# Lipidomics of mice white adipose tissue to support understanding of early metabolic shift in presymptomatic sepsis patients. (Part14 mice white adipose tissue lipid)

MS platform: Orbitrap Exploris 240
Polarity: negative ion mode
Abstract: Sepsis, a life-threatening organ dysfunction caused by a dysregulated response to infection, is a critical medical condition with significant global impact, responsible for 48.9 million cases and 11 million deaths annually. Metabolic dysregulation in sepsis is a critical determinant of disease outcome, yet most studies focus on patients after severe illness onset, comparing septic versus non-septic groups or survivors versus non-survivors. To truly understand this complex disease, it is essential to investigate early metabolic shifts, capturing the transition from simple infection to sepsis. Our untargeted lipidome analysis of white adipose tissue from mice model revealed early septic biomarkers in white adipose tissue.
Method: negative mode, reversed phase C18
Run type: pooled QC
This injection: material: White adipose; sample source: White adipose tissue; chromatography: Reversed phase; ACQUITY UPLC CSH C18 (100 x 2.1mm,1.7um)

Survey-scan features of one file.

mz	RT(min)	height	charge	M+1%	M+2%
313.078	13.61	8.5e7	1	22	12
224.027	13.61	2.1e7	1	8	6
240.058	13.61	2.0e7	1	9	7
225.025	13.61	1.8e7	-	-	-
297.047	13.61	1.7e7	-	-	-
1163.265	13.61	1.6e7	1	111	-
241.056	13.61	1.5e7	-	-	-
202.079	13.61	1.2e7	1	12	-
387.097	13.61	1.0e7	1	32	19
1190.282	13.61	9.7e6	1	108	-
1241.277	13.61	6.4e6	1	98	-
203.087	13.61	4.0e6	-	-	-
877.212	13.61	3.8e6	1	52	45
1175.464	13.61	3.2e6	-	-	-
1086.129	13.62	9.7e6	1	88	63
1085.128	13.62	7.6e6	-	-	-
1176.181	13.63	1.6e7	1	105	84
1175.181	13.63	1.3e7	-	-	-
831.659	13.63	9.0e6	1	52	14
1025.161	13.64	3.5e7	1	99	94
815.178	13.64	2.4e7	1	77	67
743.139	13.64	1.8e7	1	67	56
1115.212	13.65	5.6e7	1	106	-
1098.201	13.65	4.0e6	1	103	90
1097.201	13.65	3.3e6	-	-	-
1229.205	13.66	4.3e6	1	104	106
1161.226	13.68	6.1e6	1	88	69
1159.238	13.68	4.1e6	1	107	-
1278.101	13.69	6.1e6	1	100	78
1277.100	13.70	4.7e6	-	-	-
1019.221	13.76	5.2e6	1	85	73
815.178	13.77	5.4e7	1	78	67
593.122	13.77	3.1e7	1	58	41
905.228	13.77	3.0e7	1	87	77
639.128	13.77	1.2e7	1	59	38
743.139	13.77	1.1e7	1	66	50
943.203	13.77	3.9e6	1	69	42
1217.134	13.78	8.0e6	1	103	108
941.205	13.78	3.3e6	-	-	-
942.205	13.78	3.2e6	-	-	-
949.163	13.79	3.8e6	1	88	86
1056.246	13.83	1.4e7	1	95	58
1055.245	13.83	1.3e7	-	-	-
1169.238	13.83	3.2e6	1	114	-
1093.220	13.83	3.1e6	1	75	49
965.195	13.84	3.4e7	1	91	87
875.145	13.84	1.0e7	1	79	73
1235.145	13.84	7.7e6	1	123	-
743.139	13.92	5.1e7	1	67	59
965.195	13.92	3.9e7	1	92	85
1055.245	13.92	3.5e7	1	104	98
875.144	13.92	9.2e6	1	73	63
1247.310	13.93	3.2e8	1	118	-
223.028	13.93	8.7e7	-	-	-
239.060	13.93	6.8e7	-	-	-
313.078	13.93	6.8e7	1	19	12
1025.161	13.93	2.9e7	1	101	93
1239.280	13.93	2.2e7	1	81	60
1237.280	13.93	1.5e7	1	103	-
297.047	13.93	1.4e7	-	-	-
202.079	13.93	1.2e7	1	11	-
224.027	13.93	1.1e7	1	10	9
1264.297	13.93	9.8e6	1	99	104
387.097	13.93	9.5e6	1	26	20
240.058	13.93	8.3e6	1	11	-
225.025	13.93	7.7e6	-	-	-
1097.200	13.93	6.7e6	1	82	85
1317.289	13.93	6.5e6	1	63	56
241.056	13.93	6.3e6	-	-	-
1316.295	13.93	4.9e6	-	-	-
845.675	13.93	4.8e6	1	54	21
951.233	13.93	4.2e6	1	69	64
1315.294	13.93	3.7e6	-	-	-
203.087	13.93	3.5e6	-	-	-
298.047	13.93	3.1e6	-	-	-
1115.212	13.94	6.0e7	1	106	108
567.088	13.94	1.3e7	1	48	24
521.082	13.94	3.6e6	1	48	32
1203.174	13.96	3.3e6	1	118	-
1265.228	13.96	3.2e6	-	-	-
1267.229	13.97	4.0e6	1	71	52
1277.102	13.99	4.1e6	1	113	-
1157.167	14.02	7.7e6	1	106	-
1055.245	14.03	3.8e7	1	100	100
461.116	14.03	1.2e7	1	44	27
1085.128	14.03	1.1e7	1	103	104
507.121	14.03	5.3e6	1	43	29
1093.220	14.04	4.1e6	1	71	56
1169.237	14.04	4.0e6	1	108	97
1091.222	14.05	3.3e6	1	89	-
789.144	14.06	5.7e6	1	74	57
1205.262	14.06	3.7e6	1	116	-
1115.212	14.11	2.8e7	1	108	108
1025.162	14.12	2.6e7	1	97	96
708.614	14.12	1.4e7	1	46	14
698.586	14.12	3.3e6	1	53	41
1097.202	14.12	3.2e6	1	103	103
1205.261	14.16	1.1e7	1	110	-
1266.231	14.18	3.4e6	-	-	-
202.079	14.19	6.1e6	1	11	-
1190.235	14.19	3.3e6	1	114	70
1321.330	14.20	2.2e8	1	124	-
223.028	14.20	8.4e7	-	-	-
239.060	14.20	4.2e7	-	-	-
313.078	14.20	3.7e7	1	22	14
1313.299	14.20	1.7e7	1	82	65
297.047	14.20	1.2e7	-	-	-
224.027	14.20	1.1e7	1	9	6
1311.300	14.20	9.9e6	1	125	-
225.025	14.20	7.9e6	-	-	-
1338.319	14.20	6.5e6	1	126	-
387.097	14.20	6.5e6	1	35	19
240.058	14.20	5.5e6	1	9	6
241.056	14.20	4.0e6	-	-	-
1389.314	14.20	3.8e6	1	119	-
1354.192	14.20	3.7e6	1	95	69
1026.253	14.20	3.6e6	1	77	55
859.690	14.22	5.8e6	1	55	20
1159.167	14.27	5.8e6	-	-	-
692.620	14.37	4.6e6	1	49	13
1307.185	14.42	4.7e6	1	118	-
1097.200	14.42	3.7e6	1	104	104
1188.251	14.43	4.0e6	1	113	89
1187.252	14.43	3.3e6	-	-	-
1412.335	14.44	5.3e6	1	118	-
240.059	14.44	4.4e6	1	11	6
1221.131	14.44	3.7e6	1	61	31
1464.330	14.44	3.0e6	1	117	104
1395.349	14.45	1.4e8	1	133	-
223.028	14.45	6.9e7	-	-	-
239.060	14.45	3.4e7	-	-	-
313.078	14.45	1.8e7	1	21	15
224.027	14.45	9.1e6	1	9	5
1385.320	14.45	7.3e6	1	126	-
225.025	14.45	7.1e6	-	-	-
297.047	14.45	6.2e6	-	-	-
202.079	14.45	3.9e6	1	12	-
241.056	14.45	3.6e6	-	-	-
387.097	14.45	3.0e6	1	39	25
1159.167	14.57	8.3e6	-	-	-
1161.165	14.57	3.4e6	-	-	-
1157.167	14.58	7.1e6	-	-	-
1233.257	14.58	4.9e6	1	114	106
1469.368	14.67	8.9e7	1	138	-
223.028	14.67	5.3e7	-	-	-
239.060	14.67	2.2e7	-	-	-
313.078	14.67	1.3e7	1	20	14
224.027	14.67	7.3e6	1	7	5
225.025	14.67	5.4e6	-	-	-
297.047	14.67	5.0e6	-	-	-
1459.338	14.67	4.3e6	1	137	-
1397.236	14.67	4.1e6	1	134	-
1293.225	14.67	3.4e6	1	129	-
1461.336	14.68	8.5e6	1	82	73
743.139	14.70	3.3e6	1	75	60
1187.251	14.83	7.4e6	1	115	-
1098.202	14.83	3.4e6	1	100	64
1157.168	14.84	9.4e6	1	114	-
1247.219	14.84	8.2e6	1	122	-
223.028	14.88	2.8e7	-	-	-
239.060	14.88	6.7e6	-	-	-
313.078	14.88	5.1e6	1	23	15
224.027	14.88	3.4e6	1	8	7
297.047	14.88	3.3e6	-	-	-
223.028	15.06	1.7e7	-	-	-
239.060	15.06	4.2e6	-	-	-
223.028	15.25	1.1e7	-	-	-
223.028	15.42	6.3e6	-	-	-
223.028	15.58	3.7e6	-	-	-
